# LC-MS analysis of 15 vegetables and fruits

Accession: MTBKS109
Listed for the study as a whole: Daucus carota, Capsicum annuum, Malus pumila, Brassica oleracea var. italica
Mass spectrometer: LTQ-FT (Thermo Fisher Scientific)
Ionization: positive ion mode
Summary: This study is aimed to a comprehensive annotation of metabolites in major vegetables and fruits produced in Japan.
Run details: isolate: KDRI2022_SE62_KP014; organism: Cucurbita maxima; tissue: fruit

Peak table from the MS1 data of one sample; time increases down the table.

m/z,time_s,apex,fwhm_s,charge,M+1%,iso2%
631.274,3306,2.1e4,21,1,35,-
647.270,3306,8.7e3,23,1,49,-
962.245,3306,6.7e3,46,-,-,-
279.159,3306,3.3e3,43,-,-,-
319.284,3306,3.1e3,27,-,-,-
959.679,3313,5.3e3,34,-,-,-
391.342,3313,3.2e3,30,-,-,-
611.599,3313,3.2e3,35,-,-,-
756.307,3317,7.2e3,10,-,-,-
1120.601,3322,4.9e3,27,-,-,-
658.306,3325,2.5e4,17,-,-,-
479.226,3325,7.8e3,14,-,-,-
675.264,3325,5.2e3,30,-,-,-
461.216,3328,4.5e4,17,1,33,-
675.748,3328,1.4e4,333,-,-,-
748.641,3328,7.9e3,70,-,-,-
674.480,3328,7.9e3,66,-,-,-
443.206,3328,4.8e3,17,-,-,-
369.209,3328,3.7e3,34,-,-,-
964.818,3331,6.8e3,17,-,-,-
437.267,3331,3.2e3,67,-,-,-
563.212,3333,7.8e3,9,-,-,-
562.949,3333,4.2e3,28,-,-,-
295.117,3337,2.0e4,21,-,-,-
615.791,3337,5.5e3,64,-,-,-
689.243,3341,9.4e3,26,-,-,-
671.961,3341,8.1e3,153,-,-,-
649.286,3345,2.7e4,31,1,26,-
601.261,3345,7.0e3,15,-,-,-
687.212,3345,6.3e3,22,-,-,-
847.056,3345,4.7e3,55,-,-,-
846.071,3345,4.5e3,40,-,-,-
655.272,3349,2.1e4,19,-,-,-
678.345,3349,2.0e4,22,1,38,-
664.332,3349,1.9e4,19,1,38,-
671.246,3349,1.3e4,19,-,-,-
612.644,3349,1.0e4,85,-,-,-
661.286,3349,9.2e3,32,1,34,-
476.248,3349,6.8e3,14,-,-,-
355.139,3349,6.7e3,14,-,-,-
331.320,3349,3.4e3,59,-,-,-
967.417,3359,6.1e3,246,-,-,-
962.237,3365,6.8e3,42,-,-,-
964.822,3365,6.5e3,27,-,-,-
967.423,3365,5.2e3,35,-,-,-
847.070,3372,4.9e3,28,-,-,-
615.788,3372,4.8e3,29,-,-,-
477.232,3375,2.9e4,18,1,29,-
499.215,3375,5.9e3,16,-,-,-
358.131,3377,5.2e3,22,-,-,-
617.263,3377,4.4e3,19,-,-,-
391.341,3377,3.1e3,28,-,-,-
224.011,3381,6.6e3,426,-,-,-
1120.602,3381,4.1e3,25,-,-,-
673.219,3384,1.4e4,16,-,-,-
631.202,3384,1.3e4,16,-,-,-
649.212,3384,1.0e4,16,-,-,-
666.237,3384,7.1e3,14,-,-,-
674.480,3387,9.4e3,150,-,-,-
195.088,3387,3.3e3,188,-,-,-
819.304,3391,1.1e4,20,-,-,-
420.222,3394,2.3e4,17,-,-,-
403.195,3394,1.9e4,17,1,18,-
457.115,3394,7.1e3,12,-,-,-
385.184,3394,5.6e3,14,-,-,-
647.268,3394,4.9e3,14,-,-,-
371.224,3394,4.5e3,179,-,-,-
751.765,3394,3.3e3,17,-,-,-
747.088,3396,8.3e3,108,-,-,-
805.325,3396,6.1e3,11,-,-,-
362.015,3396,3.3e3,14,-,-,-
687.231,3396,3.0e3,34,-,-,-
821.323,3399,8.9e3,19,1,52,-
610.567,3399,4.4e3,31,-,-,-
659.269,3401,8.5e3,14,-,-,-
1122.347,3401,4.0e3,18,-,-,-
541.263,3403,1.4e4,15,-,-,-
523.254,3403,8.1e3,13,-,-,-
349.200,3403,5.6e3,14,-,-,-
661.286,3403,4.3e3,10,-,-,-
325.127,3403,3.2e3,15,-,-,-
964.819,3412,8.1e3,23,-,-,-
959.678,3412,5.1e3,39,-,-,-
461.217,3415,1.3e4,13,-,-,-
658.306,3415,7.0e3,13,-,-,-
615.791,3415,5.6e3,306,-,-,-
847.057,3415,3.7e3,19,-,-,-
602.307,3417,3.3e3,14,-,-,-
612.644,3422,8.8e3,118,-,-,-
247.132,3425,1.2e4,19,-,-,-
600.293,3425,1.2e4,12,-,-,-
551.261,3425,5.7e3,12,-,-,-
751.764,3425,4.2e3,20,-,-,-
265.143,3428,4.0e4,20,1,13,-
649.285,3428,1.1e4,21,-,-,-
282.171,3428,4.2e3,15,-,-,-
839.165,3428,4.1e3,63,-,-,-
633.290,3431,1.3e4,15,1,46,-
748.640,3440,8.0e3,128,-,-,-
541.263,3443,5.2e3,15,-,-,-
670.709,3443,5.1e3,212,-,-,-
1124.123,3443,4.4e3,38,-,-,-
1127.613,3443,4.1e3,29,-,-,-
962.244,3446,6.8e3,19,-,-,-
667.291,3449,4.2e3,16,-,-,-
651.301,3451,6.5e3,13,-,-,-
750.201,3454,9.3e3,20,-,-,-
495.222,3454,5.6e3,16,-,-,-
614.043,3454,3.2e3,29,-,-,-
371.207,3457,1.5e4,14,-,-,-
373.239,3459,3.6e3,110,-,-,-
390.265,3459,3.1e3,64,-,-,-
198.185,3462,1.4e4,2307,-,-,-
649.287,3469,7.8e3,22,-,-,-
633.291,3473,1.3e4,19,1,36,-
959.671,3473,4.7e3,26,-,-,-
785.393,3473,4.4e3,19,-,-,-
964.822,3475,6.9e3,34,-,-,-
334.294,3485,1.4e4,16,-,-,-
846.074,3485,4.1e3,41,-,-,-
1124.093,3485,3.7e3,38,-,-,-
469.241,3490,3.9e3,17,-,-,-
504.279,3495,2.5e4,20,1,25,-
509.235,3495,6.1e3,13,-,-,-
839.163,3511,3.2e3,26,-,-,-
663.304,3514,1.2e4,17,1,42,-
679.297,3514,7.0e3,14,-,-,-
676.596,3514,4.0e3,319,-,-,-
736.392,3522,3.3e3,24,-,-,-
524.261,3525,8.2e3,15,-,-,-
452.211,3525,5.5e3,15,-,-,-
841.128,3525,4.0e3,24,-,-,-
369.207,3529,4.0e3,49,-,-,-
504.280,3531,1.2e4,21,-,-,-
469.241,3531,1.1e4,18,-,-,-
253.085,3531,3.0e3,65,-,-,-
675.280,3537,4.4e3,21,-,-,-
346.260,3544,4.9e3,34,-,-,-
1127.632,3546,3.8e3,27,-,-,-
389.362,3546,3.2e3,104,-,-,-
1228.547,3550,9.0e3,13,-,-,-
331.319,3556,3.0e3,95,-,-,-
805.327,3560,7.5e3,16,-,-,-
959.684,3560,5.0e3,20,-,-,-
750.986,3563,3.3e3,31,-,-,-
645.290,3565,6.2e3,17,-,-,-
643.276,3565,6.0e3,17,-,-,-
1053.242,3565,3.7e3,24,-,-,-
649.286,3568,1.3e4,17,1,49,-
665.283,3568,5.5e3,11,-,-,-
967.413,3570,5.0e3,63,-,-,-
673.218,3573,1.6e4,333,-,-,-
750.202,3573,9.6e3,165,-,-,-
751.770,3573,4.7e3,73,-,-,-
841.116,3573,4.3e3,18,-,-,-
346.258,3577,1.5e4,21,-,-,-
311.221,3577,1.5e4,24,-,-,-
293.211,3577,1.3e4,24,-,-,-
747.086,3577,8.3e3,125,-,-,-
351.213,3577,7.3e3,19,-,-,-
275.201,3577,5.5e3,16,-,-,-
846.063,3577,3.9e3,48,-,-,-
1298.602,3581,2.6e4,15,-,-,-
974.195,3581,2.3e4,15,-,-,-
973.949,3581,2.2e4,15,-,-,-
847.063,3581,3.7e3,58,-,-,-
504.283,3581,3.3e3,24,-,-,-
524.262,3586,1.0e4,14,-,-,-
297.111,3591,7.3e3,18,-,-,-
1124.107,3591,4.1e3,56,-,-,-
420.222,3595,2.2e4,18,-,-,-
748.640,3605,6.8e3,34,-,-,-
841.116,3605,3.9e3,12,-,-,-
751.778,3605,3.9e3,41,-,-,-
736.425,3610,3.0e3,29,-,-,-
674.481,3623,8.6e3,111,-,-,-
959.671,3623,5.8e3,183,-,-,-
612.644,3627,8.4e3,152,-,-,-
846.074,3627,4.2e3,98,-,-,-
661.285,3630,2.2e4,23,1,45,-
395.223,3630,3.0e3,98,-,-,-
613.687,3634,8.1e3,16,-,-,-
397.237,3634,3.3e3,156,-,-,-
673.629,3637,3.1e3,29,-,-,-
964.823,3643,7.1e3,46,-,-,-
631.276,3657,3.3e4,19,1,32,-
647.269,3657,2.7e4,19,1,35,-
437.266,3665,4.5e3,135,-,-,-
841.121,3665,4.1e3,122,-,-,-
577.221,3678,5.7e3,14,-,-,-
369.207,3678,3.5e3,89,-,-,-
404.281,3682,3.0e3,56,-,-,-
647.271,3689,2.1e4,21,-,-,-
631.275,3689,2.0e4,17,1,35,-
750.202,3692,9.3e3,74,-,-,-
670.707,3692,5.3e3,125,-,-,-
611.604,3692,3.0e3,30,-,-,-
967.420,3696,4.2e3,24,-,-,-
411.250,3696,3.8e3,23,-,-,-
610.563,3699,4.3e3,132,-,-,-
